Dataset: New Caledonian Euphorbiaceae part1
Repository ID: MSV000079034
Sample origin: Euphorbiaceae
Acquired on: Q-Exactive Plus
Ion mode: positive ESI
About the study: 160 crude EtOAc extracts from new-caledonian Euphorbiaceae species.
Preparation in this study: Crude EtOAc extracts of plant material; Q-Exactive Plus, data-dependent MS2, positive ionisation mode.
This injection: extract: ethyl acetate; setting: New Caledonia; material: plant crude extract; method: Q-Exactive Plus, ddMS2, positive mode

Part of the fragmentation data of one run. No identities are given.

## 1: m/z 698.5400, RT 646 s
<peaks>
203.104   62
239.125   493
240.129   91
311.294   141
317.172   999
317.205   42
318.175   321
335.182   65
</peaks>

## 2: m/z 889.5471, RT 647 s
<peaks>
487.213   137
505.223   165
517.223   142
533.218   999
534.219   230
551.228   129
561.213   214
562.217   53
593.238   185
611.252   92
</peaks>

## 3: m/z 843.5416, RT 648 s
<peaks>
477.266   60
491.206   69
492.214   67
503.244   999
504.247   255
521.254   321
522.259   72
537.249   67
565.244   317
566.245   76
</peaks>

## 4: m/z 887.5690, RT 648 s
<peaks>
459.218   292
533.256   889
534.259   231
575.266   235
592.268   322
593.276   999
594.278   269
827.547   399
828.553   228
887.565   431
</peaks>

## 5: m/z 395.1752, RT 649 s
<peaks>
57.071   46
81.070   22
98.097   999
99.100   40
182.154   161
294.090   20
311.117   554
312.121   70
395.174   36
</peaks>

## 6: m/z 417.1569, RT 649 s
<peaks>
91.058   14
98.097   194
150.067   30
151.076   130
182.154   80
191.107   16
236.010   32
267.924   16
403.192   21
417.157   999
</peaks>

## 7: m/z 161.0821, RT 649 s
<peaks>
68.050   165
79.029   248
80.037   190
93.045   293
95.061   72
119.061   101
120.056   680
121.064   646
134.071   216
161.082   999
</peaks>

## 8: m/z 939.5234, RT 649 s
<peaks>
463.250   248
490.236   110
491.244   301
492.246   77
517.223   215
529.222   113
534.228   88
535.234   999
536.237   252
557.214   85
</peaks>

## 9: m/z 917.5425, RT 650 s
<peaks>
507.241   120
517.224   967
518.227   235
535.234   377
551.229   410
552.237   999
553.240   204
561.214   314
579.224   283
621.234   172
</peaks>

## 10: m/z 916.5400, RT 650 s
<peaks>
479.205   103
507.240   100
517.224   999
535.234   367
551.229   380
552.237   821
561.213   319
579.224   300
593.240   99
621.234   145
</peaks>

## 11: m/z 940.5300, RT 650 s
<peaks>
463.250   265
464.253   125
490.236   91
491.244   344
492.247   170
517.224   214
518.227   125
529.221   106
535.234   999
536.237   501
</peaks>

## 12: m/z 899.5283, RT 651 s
<peaks>
515.207   174
516.213   136
517.222   999
518.225   236
534.224   113
561.212   819
562.216   266
593.237   195
620.225   176
621.232   206
</peaks>

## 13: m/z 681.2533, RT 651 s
<peaks>
465.193   233
479.207   288
480.214   242
517.222   999
518.227   355
549.250   186
551.227   520
577.243   545
579.222   271
594.245   338
</peaks>

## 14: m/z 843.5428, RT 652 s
<peaks>
477.267   57
491.204   72
492.212   55
503.244   999
504.248   250
521.254   312
522.259   80
537.248   58
565.245   371
566.249   94
</peaks>

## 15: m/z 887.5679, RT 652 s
<peaks>
459.217   479
473.234   320
515.245   226
533.255   848
575.265   376
593.276   999
594.280   270
827.547   925
828.550   415
887.567   766
</peaks>

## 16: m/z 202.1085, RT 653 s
<peaks>
79.030   38
93.045   58
119.060   34
120.056   165
121.063   34
134.071   38
161.082   999
162.086   72
179.093   74
202.109   144
</peaks>

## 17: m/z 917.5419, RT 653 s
<peaks>
479.206   127
517.224   953
518.227   257
535.235   357
551.229   402
552.237   999
553.241   194
561.214   339
579.224   317
621.236   173
</peaks>

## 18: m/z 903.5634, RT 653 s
<peaks>
473.234   414
519.240   756
531.239   430
537.255   342
547.232   999
565.245   818
575.225   480
607.256   527
625.266   667
825.531   304
</peaks>

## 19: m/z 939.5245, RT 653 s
<peaks>
463.250   226
490.238   95
491.245   342
513.228   68
517.224   204
529.223   102
534.227   85
535.235   999
536.238   220
557.215   85
</peaks>

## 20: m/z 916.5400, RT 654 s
<peaks>
479.204   101
507.240   101
517.223   999
535.234   353
551.228   371
552.236   836
561.213   321
579.223   291
593.239   88
621.234   145
</peaks>

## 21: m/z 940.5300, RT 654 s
<peaks>
463.249   278
464.251   103
490.236   107
491.244   352
492.247   179
517.223   219
518.228   122
529.222   107
535.234   999
536.237   522
</peaks>

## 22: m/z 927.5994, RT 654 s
<peaks>
533.255   63
589.282   537
590.286   153
592.268   251
593.271   64
605.276   999
606.281   472
607.287   58
649.302   325
650.306   88
</peaks>

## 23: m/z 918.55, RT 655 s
<peaks>
517.224   746
518.227   448
535.235   331
536.238   181
551.229   370
552.236   999
553.240   480
561.213   271
562.217   215
579.224   238
</peaks>

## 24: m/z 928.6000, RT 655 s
<peaks>
533.253   88
589.281   592
590.285   390
592.268   296
593.271   170
605.276   999
606.280   891
607.285   209
649.302   349
650.305   232
</peaks>

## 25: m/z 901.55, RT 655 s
<peaks>
499.212   242
517.224   272
518.229   93
529.224   238
545.219   999
546.222   259
562.217   82
563.228   87
573.213   256
605.240   122
</peaks>

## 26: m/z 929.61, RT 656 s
<peaks>
589.281   280
590.284   563
591.286   190
592.268   152
593.271   272
605.276   448
606.279   999
607.284   519
649.302   150
650.305   313
</peaks>

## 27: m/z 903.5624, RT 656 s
<peaks>
460.225   789
461.229   397
492.255   430
519.238   780
520.244   549
531.234   424
546.220   925
547.219   999
825.531   347
826.533   379
</peaks>

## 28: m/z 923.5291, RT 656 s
<peaks>
551.206   999
552.209   262
569.219   77
585.213   61
586.218   46
595.196   227
596.199   51
601.243   45
645.232   83
646.237   37
</peaks>

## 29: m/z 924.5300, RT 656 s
<peaks>
523.211   46
551.206   999
552.209   587
553.212   80
569.213   67
586.215   58
595.195   191
596.199   113
601.242   46
645.231   85
</peaks>

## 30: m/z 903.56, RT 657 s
<peaks>
499.212   159
500.217   245
518.227   220
519.236   182
529.223   170
530.227   255
545.219   505
546.221   999
547.221   323
574.216   268
</peaks>

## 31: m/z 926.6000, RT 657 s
<peaks>
519.239   36
533.255   49
545.255   64
547.271   37
589.282   516
592.269   224
604.268   38
605.277   999
606.283   218
649.303   308
</peaks>

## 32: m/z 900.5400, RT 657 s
<peaks>
499.214   230
517.224   282
529.224   235
535.236   57
545.219   999
555.204   83
561.213   106
562.219   56
573.214   283
605.240   140
</peaks>

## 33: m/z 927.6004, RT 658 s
<peaks>
533.254   66
589.282   553
590.285   152
592.269   261
593.272   58
605.277   999
606.281   492
607.287   59
649.303   340
650.306   99
</peaks>

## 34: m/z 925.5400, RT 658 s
<peaks>
545.256   181
551.206   274
552.209   500
553.212   170
589.282   83
595.198   53
596.199   104
604.268   166
605.277   999
883.578   71
</peaks>

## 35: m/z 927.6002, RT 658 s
<peaks>
533.254   98
589.281   608
590.284   384
592.268   301
593.271   166
605.276   999
606.280   890
607.284   248
649.302   327
650.305   245
</peaks>

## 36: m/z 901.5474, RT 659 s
<peaks>
499.212   232
517.223   239
518.227   73
529.223   239
545.217   999
546.221   227
555.201   83
563.227   57
573.212   280
605.238   126
</peaks>

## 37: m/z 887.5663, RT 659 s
<peaks>
475.213   118
476.219   84
535.234   65
549.250   999
550.254   253
579.262   94
580.269   82
608.263   208
609.271   899
610.275   231
</peaks>

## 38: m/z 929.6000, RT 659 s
<peaks>
589.282   279
590.285   540
591.287   187
592.268   157
593.272   242
605.277   444
606.280   999
607.284   496
649.302   132
650.306   308
</peaks>

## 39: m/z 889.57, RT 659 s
<peaks>
476.218   125
505.224   142
533.218   351
549.250   521
550.254   999
551.255   356
593.239   139
609.270   547
610.274   898
611.275   338
</peaks>

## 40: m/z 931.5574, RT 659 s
<peaks>
493.223   84
517.224   81
537.257   73
551.229   72
561.214   77
565.245   999
566.251   635
567.256   105
593.237   148
607.261   92
</peaks>

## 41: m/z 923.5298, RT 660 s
<peaks>
551.206   999
552.209   226
569.216   73
585.211   45
586.219   47
595.195   208
596.199   48
601.243   59
627.219   48
645.232   84
</peaks>

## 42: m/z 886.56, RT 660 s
<peaks>
475.212   160
476.219   92
535.234   94
547.233   116
548.240   61
549.250   999
579.262   137
580.270   82
608.263   229
609.271   862
</peaks>

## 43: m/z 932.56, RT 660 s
<peaks>
493.224   103
517.224   124
537.254   79
551.229   87
561.213   125
565.245   999
566.250   999
567.255   329
593.237   178
594.242   104
</peaks>

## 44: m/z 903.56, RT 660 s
<peaks>
499.213   157
500.217   251
517.223   155
518.227   232
529.223   165
530.227   252
545.219   544
546.222   999
547.224   301
574.216   273
</peaks>

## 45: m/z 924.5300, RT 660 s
<peaks>
551.206   999
552.209   618
553.212   73
569.216   64
585.211   60
586.218   66
595.195   192
596.198   142
601.242   60
645.233   81
</peaks>
